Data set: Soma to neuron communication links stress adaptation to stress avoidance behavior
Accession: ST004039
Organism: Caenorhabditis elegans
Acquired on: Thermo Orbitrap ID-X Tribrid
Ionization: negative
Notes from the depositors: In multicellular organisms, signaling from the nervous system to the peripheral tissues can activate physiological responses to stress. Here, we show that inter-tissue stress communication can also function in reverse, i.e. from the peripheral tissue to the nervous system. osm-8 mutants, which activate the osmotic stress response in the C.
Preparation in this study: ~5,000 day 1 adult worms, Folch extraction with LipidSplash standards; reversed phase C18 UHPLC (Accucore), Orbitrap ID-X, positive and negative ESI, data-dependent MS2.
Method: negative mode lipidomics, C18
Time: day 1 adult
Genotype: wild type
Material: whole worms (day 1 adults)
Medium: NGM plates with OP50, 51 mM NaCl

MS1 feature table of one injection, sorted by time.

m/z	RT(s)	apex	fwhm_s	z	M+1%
920.7510	1094	6.1e4	15	-	-
917.7312	1095	5.4e5	9	1	57
935.8825	1095	4.4e5	11	-	-
875.7210	1095	1.9e5	9	-	-
656.5756	1095	1.5e5	8	-	-
375.2386	1095	7.7e4	26	-	-
349.1865	1095	5.9e4	23	-	-
360.1742	1095	5.3e4	68	-	-
620.5967	1097	4.5e5	8	1	49
934.8800	1097	4.1e5	12	-	-
693.6142	1097	3.9e5	6	1	51
739.6192	1097	3.9e5	8	1	43
742.6181	1097	3.7e5	8	-	-
906.8476	1097	3.6e5	12	1	73
734.6407	1097	2.8e5	8	-	-
724.6086	1097	2.2e5	5	-	-
740.6403	1097	2.1e5	8	-	-
770.4705	1097	2.0e5	8	-	-
754.6559	1097	1.9e5	8	1	54
866.7070	1097	1.8e5	5	-	-
838.6762	1097	1.7e5	6	-	-
780.6355	1097	1.5e5	8	-	-
852.6924	1097	1.3e5	6	-	-
822.6800	1097	1.2e5	6	-	-
768.6721	1097	1.1e5	15	-	-
826.6690	1097	9.2e4	8	-	-
473.2747	1097	7.8e4	52	-	-
940.7377	1097	7.2e4	21	-	-
780.5815	1098	3.7e5	6	1	62
738.6243	1098	3.2e5	8	-	-
741.6435	1098	2.1e5	6	-	-
819.5683	1098	2.1e5	6	-	-
808.5972	1098	2.0e5	6	-	-
874.6352	1098	1.4e5	8	-	-
768.6358	1098	1.3e5	12	-	-
463.2544	1098	1.0e5	21	-	-
501.2703	1098	9.9e4	67	-	-
475.2182	1098	8.4e4	126	-	-
330.1639	1098	6.4e4	79	-	-
919.7462	1100	8.7e4	17	-	-
